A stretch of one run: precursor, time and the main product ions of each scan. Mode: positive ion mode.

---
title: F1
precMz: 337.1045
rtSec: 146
mz_array: [116.116, 118.050, 126.032, 147.046, 151.036, 160.069, 161.039, 167.085, 175.043, 177.056, 192.964, 197.035, 207.065, 253.997, 255.055, 281.131, 298.752, 304.074, 306.053, 318.167, 335.065, 337.105]
intensity_array: [5, 5, 5, 5, 7, 6, 6, 5, 8, 12, 6, 4, 11, 5, 5, 5, 8, 4, 5, 6, 9, 100]

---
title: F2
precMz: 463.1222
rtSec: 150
mz_array: [145.047, 169.048, 207.060, 208.076, 217.048, 243.066, 298.052, 300.063, 301.073, 313.072, 314.077, 343.081, 344.088, 373.098, 381.089, 397.088, 409.095, 427.103, 428.112, 445.117, 446.119, 463.128]
intensity_array: [7, 7, 10, 7, 7, 9, 12, 20, 6, 31, 42, 54, 11, 10, 7, 8, 14, 31, 20, 22, 8, 100]

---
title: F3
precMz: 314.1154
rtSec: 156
mz_array: [91.052, 97.029, 106.037, 113.969, 115.050, 127.112, 142.015, 149.059, 150.064, 151.034, 159.118, 176.985, 184.951, 189.127, 189.955, 205.072, 254.101, 273.093, 282.094, 291.124, 312.251, 314.118]
intensity_array: [7, 10, 11, 8, 7, 8, 8, 100, 19, 17, 8, 7, 6, 6, 7, 9, 6, 7, 9, 7, 7, 7]

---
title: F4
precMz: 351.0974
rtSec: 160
mz_array: [85.028, 129.049, 147.046, 153.019, 189.003, 201.005, 203.021, 219.018, 237.031, 243.016, 246.048, 273.041, 273.076, 274.082, 287.024, 310.070, 311.070, 319.076, 328.082, 329.029, 331.314, 347.044]
intensity_array: [22, 12, 12, 33, 8, 11, 12, 11, 13, 19, 8, 13, 53, 8, 16, 100, 11, 38, 55, 31, 9, 49]

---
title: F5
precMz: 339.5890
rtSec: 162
mz_array: [127.004, 147.050, 153.011, 177.188, 180.075, 181.004, 211.041, 214.959, 224.034, 237.038, 246.049, 250.204, 273.075, 278.057, 279.023, 292.072, 310.071, 318.065, 319.069, 328.085, 329.065, 337.093]
intensity_array: [14, 28, 25, 18, 22, 12, 13, 14, 16, 13, 21, 17, 20, 14, 14, 12, 100, 18, 23, 80, 17, 20]

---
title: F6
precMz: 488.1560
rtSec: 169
mz_array: [137.057, 145.027, 147.046, 161.063, 175.039, 177.055, 201.053, 205.060, 207.065, 208.069, 245.062, 262.061, 305.083, 306.081, 319.097, 325.110, 337.106, 338.113, 351.105, 355.119, 356.123, 369.118]
intensity_array: [17, 14, 6, 8, 26, 57, 17, 8, 100, 30, 7, 12, 21, 7, 6, 19, 54, 11, 8, 38, 22, 14]

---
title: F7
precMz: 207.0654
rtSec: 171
mz_array: [125.885, 129.033, 147.046, 175.038, 176.042, 192.040, 196.996, 207.066]
intensity_array: [4, 4, 28, 34, 7, 6, 9, 100]

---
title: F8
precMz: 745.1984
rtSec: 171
mz_array: [147.042, 151.038, 152.050, 167.073, 191.073, 207.064, 208.066, 213.054, 223.059, 249.114, 303.079, 325.106, 337.078, 339.125, 355.081, 355.124, 379.085, 391.076, 409.086, 457.113, 727.189, 745.201]
intensity_array: [26, 67, 36, 25, 41, 100, 35, 22, 21, 27, 20, 25, 19, 45, 21, 27, 33, 22, 24, 23, 37, 73]

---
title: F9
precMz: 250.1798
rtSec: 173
mz_array: [127.979, 136.021, 136.113, 139.050, 180.090, 181.106, 182.115, 183.118, 189.095, 199.081, 250.182]
intensity_array: [5, 7, 21, 6, 5, 11, 30, 3, 5, 8, 100]

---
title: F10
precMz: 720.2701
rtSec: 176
mz_array: [131.052, 137.057, 149.058, 177.053, 189.091, 207.070, 209.081, 219.083, 247.087, 301.073, 307.100, 323.087, 325.110, 329.138, 357.125, 371.152, 387.147, 389.159, 391.159, 717.256, 717.293, 718.261]
intensity_array: [32, 25, 23, 81, 21, 40, 86, 22, 22, 22, 27, 21, 36, 50, 35, 33, 38, 100, 21, 23, 21, 22]

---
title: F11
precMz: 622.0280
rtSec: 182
mz_array: [127.039, 137.059, 146.094, 177.052, 204.976, 207.064, 217.077, 228.911, 243.942, 317.028, 317.065, 318.040, 318.074, 415.982, 455.984, 457.184, 475.994, 485.184, 528.142, 539.990, 560.181, 622.030]
intensity_array: [3, 6, 3, 5, 4, 7, 4, 4, 7, 5, 24, 4, 3, 3, 4, 4, 4, 4, 3, 9, 3, 100]

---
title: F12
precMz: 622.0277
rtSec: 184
mz_array: [125.995, 128.047, 153.016, 166.956, 207.065, 229.919, 247.936, 267.940, 270.003, 273.079, 317.072, 337.099, 347.163, 353.964, 375.960, 391.975, 455.964, 485.200, 540.010, 558.012, 610.169, 622.027]
intensity_array: [4, 3, 3, 5, 5, 3, 3, 4, 3, 7, 6, 3, 3, 3, 3, 3, 3, 3, 13, 3, 3, 100]

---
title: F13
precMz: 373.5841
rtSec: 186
mz_array: [85.022, 122.974, 147.044, 147.065, 153.019, 154.025, 170.994, 177.053, 179.023, 203.022, 208.069, 237.029, 255.057, 261.024, 273.077, 274.083, 275.088, 287.029, 305.003, 317.058, 347.040, 365.065]
intensity_array: [4, 4, 23, 5, 40, 5, 9, 4, 5, 4, 4, 6, 4, 4, 100, 12, 4, 4, 5, 8, 6, 12]

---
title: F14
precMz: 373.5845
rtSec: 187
mz_array: [85.027, 119.046, 124.048, 147.044, 153.017, 158.997, 167.008, 170.996, 171.023, 177.006, 177.056, 191.110, 201.006, 201.033, 203.022, 225.016, 273.075, 274.083, 299.034, 319.072, 354.077, 365.072]
intensity_array: [7, 10, 5, 7, 38, 9, 6, 7, 6, 6, 5, 6, 7, 6, 14, 7, 100, 7, 5, 14, 5, 11]

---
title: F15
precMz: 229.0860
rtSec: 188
mz_array: [119.970, 131.047, 135.941, 142.077, 149.058, 163.931, 171.085, 175.021, 186.950, 187.036, 187.097, 194.086, 201.966, 213.037, 214.060, 229.088]
intensity_array: [4, 7, 11, 11, 9, 31, 15, 10, 10, 7, 7, 10, 12, 5, 24, 100]

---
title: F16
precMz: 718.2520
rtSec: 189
mz_array: [131.049, 137.061, 151.038, 163.073, 167.070, 175.075, 177.056, 178.060, 181.050, 191.069, 192.076, 209.080, 210.084, 223.043, 263.092, 330.105, 355.113, 357.125, 387.143, 388.146, 579.227, 718.248]
intensity_array: [5, 16, 21, 5, 5, 6, 7, 5, 13, 39, 7, 100, 13, 11, 10, 8, 8, 4, 79, 19, 4, 5]

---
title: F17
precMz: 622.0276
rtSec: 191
mz_array: [127.035, 147.041, 207.067, 248.910, 269.938, 274.934, 293.086, 307.104, 317.056, 318.066, 321.099, 325.106, 329.954, 349.956, 353.974, 393.976, 415.974, 477.991, 488.168, 540.007, 558.008, 622.027]
intensity_array: [4, 3, 10, 3, 4, 3, 3, 5, 3, 4, 4, 11, 4, 3, 3, 6, 4, 7, 4, 5, 6, 100]

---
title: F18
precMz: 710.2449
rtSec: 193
mz_array: [125.059, 153.053, 167.069, 175.039, 177.053, 207.064, 219.068, 265.083, 277.088, 293.083, 294.084, 295.098, 323.094, 353.103, 355.119, 365.096, 369.129, 468.124, 500.152, 501.162, 530.162, 531.168]
intensity_array: [13, 100, 20, 15, 17, 25, 12, 13, 12, 26, 13, 13, 16, 22, 28, 15, 12, 43, 88, 15, 60, 15]

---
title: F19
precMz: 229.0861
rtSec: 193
mz_array: [131.050, 136.128, 142.078, 143.083, 147.039, 155.088, 163.942, 171.041, 173.060, 175.039, 181.931, 184.191, 186.064, 187.954, 189.060, 197.063, 204.960, 206.818, 210.153, 211.076, 215.020, 229.087]
intensity_array: [13, 6, 4, 4, 6, 6, 6, 5, 7, 8, 6, 6, 5, 9, 5, 7, 6, 4, 4, 4, 4, 100]

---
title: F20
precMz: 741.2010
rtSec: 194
mz_array: [125.058, 137.059, 177.056, 178.053, 201.056, 202.059, 206.072, 207.066, 262.063, 265.090, 290.061, 305.079, 306.083, 307.094, 319.098, 322.080, 325.102, 337.106, 338.105, 339.113, 355.114, 356.119]
intensity_array: [8, 25, 41, 8, 54, 11, 8, 14, 15, 9, 17, 49, 15, 10, 10, 13, 11, 100, 18, 8, 71, 32]

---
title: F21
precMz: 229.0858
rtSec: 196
mz_array: [105.033, 109.101, 143.087, 147.965, 149.056, 157.987, 159.973, 160.045, 160.990, 163.942, 193.122, 201.096, 204.967, 209.140, 211.073, 214.055, 227.071, 229.088]
intensity_array: [6, 5, 5, 5, 7, 3, 5, 10, 6, 14, 4, 5, 6, 7, 14, 4, 5, 100]

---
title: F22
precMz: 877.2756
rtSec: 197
mz_array: [147.049, 175.040, 176.041, 177.055, 207.066, 208.070, 351.105, 352.109, 369.118, 509.168]
intensity_array: [4, 14, 4, 4, 100, 15, 7, 3, 24, 3]

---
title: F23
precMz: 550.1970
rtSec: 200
mz_array: [119.049, 147.044, 150.079, 175.040, 179.067, 207.065, 208.068, 219.067, 223.165, 301.069, 337.122, 351.112, 355.116, 369.119, 389.119, 409.116, 454.936, 503.167, 526.998, 527.493, 547.134, 548.264]
intensity_array: [3, 5, 4, 13, 5, 100, 28, 6, 5, 11, 4, 15, 4, 36, 4, 4, 4, 4, 11, 4, 3, 4]

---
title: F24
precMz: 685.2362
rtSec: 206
mz_array: [85.029, 127.042, 147.042, 169.052, 207.065, 208.070, 219.018, 247.136, 265.084, 266.103, 274.019, 275.130, 285.108, 315.082, 356.113, 378.092, 432.144, 512.159, 573.217, 667.219, 668.389, 682.227]
intensity_array: [15, 21, 19, 20, 100, 36, 17, 17, 29, 15, 20, 37, 20, 18, 20, 18, 17, 17, 17, 18, 21, 25]

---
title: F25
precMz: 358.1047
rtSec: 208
mz_array: [149.061, 153.019, 161.018, 161.063, 163.031, 180.029, 203.023, 207.000, 215.021, 219.019, 221.026, 237.038, 263.009, 271.074, 287.051, 287.093, 317.075, 322.069, 326.087, 335.086, 336.096, 347.111]
intensity_array: [6, 25, 12, 7, 6, 7, 7, 8, 6, 15, 7, 8, 9, 7, 8, 75, 24, 9, 23, 100, 20, 6]

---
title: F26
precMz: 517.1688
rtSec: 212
mz_array: [137.060, 177.053, 201.054, 205.056, 207.064, 250.066, 262.066, 265.083, 279.099, 290.056, 305.080, 307.095, 310.127, 325.108, 337.102, 338.114, 339.116, 355.127, 482.158, 498.511, 500.177, 517.175]
intensity_array: [61, 24, 50, 16, 24, 22, 17, 30, 21, 26, 76, 21, 16, 75, 93, 33, 31, 82, 16, 16, 15, 100]

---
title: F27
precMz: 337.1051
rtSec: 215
mz_array: [98.976, 101.111, 126.968, 153.018, 158.038, 159.000, 177.056, 211.028, 221.038, 223.078, 237.026, 250.051, 259.043, 265.911, 282.096, 283.105, 296.074, 309.097, 317.080, 325.091, 335.087, 337.102]
intensity_array: [10, 7, 6, 40, 7, 8, 10, 8, 9, 12, 8, 9, 8, 9, 6, 7, 9, 7, 11, 8, 20, 100]

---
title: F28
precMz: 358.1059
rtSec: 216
mz_array: [85.026, 105.034, 129.052, 137.060, 163.022, 164.083, 177.056, 195.019, 202.999, 203.023, 216.068, 230.004, 262.061, 287.090, 288.101, 296.098, 317.084, 326.084, 333.096, 335.091, 337.838, 338.106]
intensity_array: [59, 14, 24, 13, 14, 22, 14, 19, 17, 16, 17, 13, 24, 50, 14, 23, 68, 67, 14, 100, 19, 25]

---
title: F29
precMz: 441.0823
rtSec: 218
mz_array: [128.060, 143.051, 152.993, 161.062, 207.064, 220.006, 222.952, 231.057, 249.913, 317.144, 325.109, 329.119, 332.055, 332.228, 344.113, 355.118, 370.202, 399.222, 413.178, 427.211, 435.095, 441.079]
intensity_array: [9, 10, 8, 23, 11, 9, 9, 13, 11, 15, 14, 8, 11, 8, 13, 10, 12, 11, 25, 9, 8, 100]

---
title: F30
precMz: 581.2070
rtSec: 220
mz_array: [153.055, 175.041, 191.078, 207.074, 261.080, 293.088, 295.103, 296.075, 309.075, 315.167, 316.168, 325.110, 339.082, 353.106, 355.119, 355.200, 371.112, 383.114, 401.119, 531.164, 567.355, 579.173]
intensity_array: [75, 21, 12, 15, 12, 17, 12, 23, 17, 16, 16, 28, 46, 33, 19, 19, 100, 49, 22, 20, 20, 15]

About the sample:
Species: Citrus sinensis
Instrument: maXis 4G
Preparation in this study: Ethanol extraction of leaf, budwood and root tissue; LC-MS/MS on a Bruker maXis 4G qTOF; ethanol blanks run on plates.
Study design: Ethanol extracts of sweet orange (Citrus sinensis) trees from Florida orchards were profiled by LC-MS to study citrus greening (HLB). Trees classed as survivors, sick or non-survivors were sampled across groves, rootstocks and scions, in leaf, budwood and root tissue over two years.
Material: Budwood
Disease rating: 1
Strain: Ruby Red scion
Genotype: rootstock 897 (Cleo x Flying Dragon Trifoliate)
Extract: ethanol
Setting: orchard grove
Dataset: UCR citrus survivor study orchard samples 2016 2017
